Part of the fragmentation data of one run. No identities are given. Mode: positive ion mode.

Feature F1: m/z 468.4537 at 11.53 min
strong (>30%): 466.4803 368.3393 326.3776 312.3767 311.2933
medium (5-30%): 451.3048 450.2967 449.2385 423.2378 369.3320 328.3373 327.3240 313.3074 310.3574
weak (<5%): 452.0509 445.1400 436.3463 425.3554 424.2642 409.1917 407.7950 354.3533 329.3079 324.3104 310.9461 285.2321 283.2132 243.8035

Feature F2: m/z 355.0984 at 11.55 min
strong (>30%): 337.2198 336.2753 335.2299 325.3636 324.3992 287.0343 271.0256 215.0544 165.0134
medium (5-30%): 337.9949 334.7182 325.8391 320.9550 312.0695 303.9907 300.1469 294.0697 293.8039 293.0147 285.0781 216.9710 215.9482 201.0130 188.1699 175.0387 173.0738 166.0327 139.0911

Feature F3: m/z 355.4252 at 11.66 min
strong (>30%): 337.2538 324.3812 263.2253 245.2016
medium (5-30%): 343.0847 341.1558 331.9300 322.2119 310.1865 309.2388 308.2174 293.0532 286.0221 285.0969 280.9709 267.1830 265.1528 264.0744 262.9314 256.2062 247.1404 246.2577 216.9510 215.1456 203.0314 193.0031 189.1157 161.1590

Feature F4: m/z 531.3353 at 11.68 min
strong (>30%): 515.2114 514.3345 513.3086 513.0580 512.3153 511.2810 432.9866 349.1399
medium (5-30%): 529.4701 529.2650 510.4317 509.9144 509.0367 508.7149 495.2407 489.3164 487.2415 486.8467 485.1116 484.1659 477.1657 470.2147 457.1900 415.1699 411.2333 403.0301 371.3012 309.1784

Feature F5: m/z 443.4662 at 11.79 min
strong (>30%): 426.3168 425.2452 424.2713 423.3030 407.2751 395.2783 282.0881 261.1758
medium (5-30%): 428.1902 427.1720 423.9576 409.2509 408.2568 405.2302 399.2845 398.0975 381.2246 364.7738 362.1327 338.1357 337.3071 336.1559 301.1100 300.1831 281.1116 228.1628 202.8727 186.1439

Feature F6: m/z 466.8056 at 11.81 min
strong (>30%): 421.2989 312.3840 283.1368 155.1361
medium (5-30%): 456.6880 451.3347 451.0727 450.3030 449.3495 447.1667 445.3673 444.8421 444.2862 443.9165 443.3578 442.7824 426.0397 425.0768 424.0394 422.2097 419.2358 368.3834 367.1691 355.0200 326.2127 320.1973 311.1042 239.1154

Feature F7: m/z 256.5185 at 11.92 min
strong (>30%): 237.2041 219.1633 200.1947 186.8963 172.1650 158.1328 145.0872 144.1597 130.1129
medium (5-30%): 240.2092 238.1703 233.8562 232.8656 227.0634 214.8652 214.0842 201.0955 199.0043 187.1503 185.1461 147.9279 135.1180 131.1271 125.1078 123.1155 119.1344 102.9800 100.0343

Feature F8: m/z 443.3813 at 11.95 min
strong (>30%): 427.3183 426.2989 425.2663 424.3076 423.2899 300.2531 186.1789
medium (5-30%): 441.3500 424.6776 408.2630 407.1919 406.3543 397.1739 396.1544 389.2715 353.2706 338.3553 338.0944 316.2248 311.1083 303.1970 297.0164 285.2406 282.1193 261.1660 238.0846 187.1638 136.1654

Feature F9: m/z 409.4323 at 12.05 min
strong (>30%): 391.2663 381.2898 285.1376
medium (5-30%): 393.3593 392.2731 390.2835 382.2620 380.2598 373.2246 369.0853 352.1845 351.2726 340.1933 339.1982 325.1752 323.1987 321.1798 311.0895 307.1878 283.1405 281.1560 279.0988 267.1353 265.1631 257.1152 199.0309 187.0822 173.1603

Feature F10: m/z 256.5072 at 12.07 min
strong (>30%): 237.1760 233.7961 219.1065 214.1347 199.0562 186.1641 173.0996 159.0737 156.9938 146.0844 143.0657 130.1558
medium (5-30%): 237.8365 232.7712 213.0846 195.9907 187.0740 178.0844 158.0843 147.0219 125.1156 116.1336 103.0217

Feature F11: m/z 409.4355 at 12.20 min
strong (>30%): 391.2299
medium (5-30%): 393.2595 392.2093 381.3476 363.2863 353.1351 351.2650 325.1886 311.1375 307.1380 296.1776 295.1173 285.1687 283.1174 282.1636 267.1639 265.1446 199.0496 195.1880
weak (<5%): 390.2617 387.2431 321.2349 309.2157 291.1880 288.9542 247.0899 231.1732 227.0678

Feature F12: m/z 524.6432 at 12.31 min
strong (>30%): 360.1582 359.7039 359.1794 313.2637
medium (5-30%): 387.1110 361.2453 360.6710 358.7612 358.2117 357.7208 331.1669 330.9360 314.2703
weak (<5%): 480.2140 479.1794 477.1819 390.1315 389.0409 332.1529 327.2053 315.2417 241.0821 239.0140

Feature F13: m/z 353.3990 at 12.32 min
strong (>30%): 345.6955 335.1178 334.3257 334.0915 332.0618 320.0848 316.1779 311.0580 301.3030 295.0219 286.9594 285.1155 261.2407 215.0209 189.0222 154.9908
medium (5-30%): 336.3030 330.0535 329.6714 317.1455 296.2724 292.9886 289.3033 259.2402 224.0531 202.0531 177.1152
weak (<5%): 232.2362

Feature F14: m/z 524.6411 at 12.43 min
strong (>30%): 507.3249 505.3184 479.2700 327.1813
medium (5-30%): 509.2754 508.4768 506.3033 504.6668 504.1507 502.8986 502.2979 495.3828 489.2679 484.1708 483.2518 481.9955 481.1561 480.2029 454.0220 359.1129 358.2488 337.1591 325.1630 313.2635 283.1387 266.2048 221.1322 177.1169

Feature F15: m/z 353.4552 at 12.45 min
strong (>30%): 335.2408 334.1722 284.9772 215.0309 165.0101
medium (5-30%): 350.6948 340.1395 339.7097 336.0801 335.0356 332.1502 331.8631 328.7721 326.1503 325.7720 321.1266 316.1576 313.0219 311.9907 297.1780 279.8032 214.0847 200.0884 198.9769 180.2092 170.0533

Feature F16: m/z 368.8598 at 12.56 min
strong (>30%): 349.2809 347.1264 327.0746 110.1033
medium (5-30%): 353.8659 352.2525 351.1968 350.0735 346.7004 346.0137 342.2407 335.3343 334.3032 331.2094 326.1736 325.2529 325.0996 322.1468 315.2717 302.0534 293.2096 274.9593 255.2405 211.1150 199.9907 184.9296 149.0862 126.1468

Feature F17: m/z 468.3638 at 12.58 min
strong (>30%): 452.3105 451.2537 450.4583 450.1897 449.3148 448.9008 427.0941 423.4067 421.2675 339.1928 328.2845 327.1117 312.3289 300.2750 283.1389 239.1321 214.1219 201.1494
medium (5-30%): 448.1974 446.1266 443.9604 439.0857 412.3518 354.9984 322.0835 311.3066 191.1322 137.1282

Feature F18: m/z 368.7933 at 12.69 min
strong (>30%): 351.2044 327.1775 324.2701
medium (5-30%): 355.8560 352.2075 350.3885 349.3072 347.3312 346.2103 345.8914 331.3089 327.8260 326.0984 325.3397 312.2599 310.8772 309.0541 271.0250 269.1909 267.1600 256.9714 254.9907 215.0844 201.1037 185.0963 177.0669 173.0843 145.0891

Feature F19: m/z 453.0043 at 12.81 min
strong (>30%): 413.2204 411.2390
medium (5-30%): 435.8877 434.9705 434.6514 434.1024 433.6999 433.3779 433.0724 432.1436 431.8522 431.4568 410.2873 325.1836 309.1597 295.1443
weak (<5%): 451.3746 451.0037 450.1682 449.8790 435.2878 434.3405 430.9663 412.3466 409.2677 408.3263 337.1782 311.1858

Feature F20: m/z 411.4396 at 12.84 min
strong (>30%): 393.1826 392.2106 325.1426 309.0997 295.1071
medium (5-30%): 394.2790 393.3239 391.1841 365.2710 339.2095 324.2505 323.1339 311.1299 310.9319 293.2053 284.0847 283.1240 282.1242 279.1498 269.1427 241.0755 239.0876 223.1382 199.0374 190.0813 162.0715 155.1138 123.0964

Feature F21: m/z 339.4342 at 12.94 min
strong (>30%): 321.2741 303.2936
medium (5-30%): 304.3185 269.1921 255.1731 241.1244 227.2357 213.1088 199.1641 185.1007 181.1988 163.1900 149.1553 135.1738
weak (<5%): 322.2755 310.2761 279.2047 251.1249 241.2778 237.0831 233.1525 226.2242 223.1572 209.2409 207.2113 191.2053 179.0759 171.1353

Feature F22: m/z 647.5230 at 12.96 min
strong (>30%): 611.3880
medium (5-30%): 645.3651 631.3148 630.3660 630.1664 629.3921 628.4420 625.9814 613.3793 612.3382 602.2288 591.3348 442.2353 441.2963 385.1745 291.1330
weak (<5%): 630.7420 629.1185 616.3317 611.7706 606.2374 603.2539 592.3070 529.2228 433.3662 386.1505 265.1436 231.0018

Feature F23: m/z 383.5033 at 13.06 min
strong (>30%): 341.1169
medium (5-30%): 366.1065 365.1480 342.0746 340.1373 336.0804
weak (<5%): 372.1751 367.4005 366.7168 364.3304 363.1580 362.4424 361.2360 361.0934 360.7397 358.3045 343.2122 339.1248 337.0332 336.2677 324.3287 284.2094 272.0280 271.1465 227.2621 225.9590 185.0468 158.1160

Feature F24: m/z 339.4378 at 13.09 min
strong (>30%): 321.3715 297.0987 283.0532 253.0868 241.0371 237.0384 227.0209 225.0609 212.9995 199.0093 185.0033 170.9429
medium (5-30%): 319.3685 303.3255 295.1082 269.0132 267.0337 255.0263 243.0148 239.0578 235.0829 223.0970 202.9236 200.9538 195.1081 189.0012 186.9809 172.9657

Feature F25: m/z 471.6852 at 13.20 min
strong (>30%): 463.7406 463.1968 455.2454 454.4009 453.3405 452.5119 452.2677 429.1752 427.1219 426.2986 425.2352 411.1608 359.2350 285.1365
medium (5-30%): 464.2453 436.4387 431.0824 428.1090 427.3670 373.1697 361.1760 339.1101 337.0712 330.1678 329.2111 317.1201 315.0606 278.2835

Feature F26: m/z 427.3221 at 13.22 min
strong (>30%): 410.2929 409.2210 309.2622
medium (5-30%): 425.2101 408.2946 407.2883 391.2908 387.1479 383.2570 381.2711 380.3235 367.2494 363.2579 356.1755 343.1574 327.3135 324.3198 321.1677 303.1683 301.2401 285.1980 284.2769 214.9878
weak (<5%): 357.2335 283.0882 271.0662 243.1053 161.0607

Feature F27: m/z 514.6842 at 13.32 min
strong (>30%): 423.5114 422.4881
medium (5-30%): 240.2632
weak (<5%): 424.4053 241.2202

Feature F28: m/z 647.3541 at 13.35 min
strong (>30%): 645.4095 630.2460 629.2509 591.2805 441.2617 385.1980
medium (5-30%): 628.7506 628.3929 627.3730 614.2308 613.2684 612.3528 611.3059 609.2510 607.2996 605.0343 603.2346 602.3523 601.3815 592.3141 583.2339 442.2396 423.2702 347.1346 339.2721 329.1485 313.1805 291.0286

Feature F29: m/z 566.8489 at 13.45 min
strong (>30%): 388.2128 387.7277 387.2488 341.2897
medium (5-30%): 507.2255 415.1683 389.1694 388.7156 385.7036 342.3124
weak (<5%): 510.1607 509.2711 508.2673 489.2148 433.2397 417.1816 414.9016 386.7351 386.1326 359.3075 267.1856 255.1739 254.0893

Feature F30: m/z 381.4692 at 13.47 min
strong (>30%): 365.2926 363.2715 341.0456 340.1158 336.2398 320.3031 314.2404 269.1155 170.9591
medium (5-30%): 379.1767 364.2403 362.3026 347.2357 325.2410 324.3946 297.2091 295.0070 248.1162 244.1461 229.0844 228.1465 226.2089 195.0831 172.1456 168.1151 143.9848
weak (<5%): 358.4237 255.0804

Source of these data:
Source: Fungi
Mass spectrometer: amaZon X
Preparation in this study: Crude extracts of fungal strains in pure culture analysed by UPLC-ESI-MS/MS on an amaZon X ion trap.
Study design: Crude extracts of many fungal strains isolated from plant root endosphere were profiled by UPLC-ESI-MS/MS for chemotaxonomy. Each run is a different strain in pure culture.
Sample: setting: root endosphere isolate; method: UPLC-ESI-MS/MS, amaZon X; material: crude extract of pure fungal culture
Dataset: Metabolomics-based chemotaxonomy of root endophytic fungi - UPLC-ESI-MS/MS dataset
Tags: Endophytes, Fungi
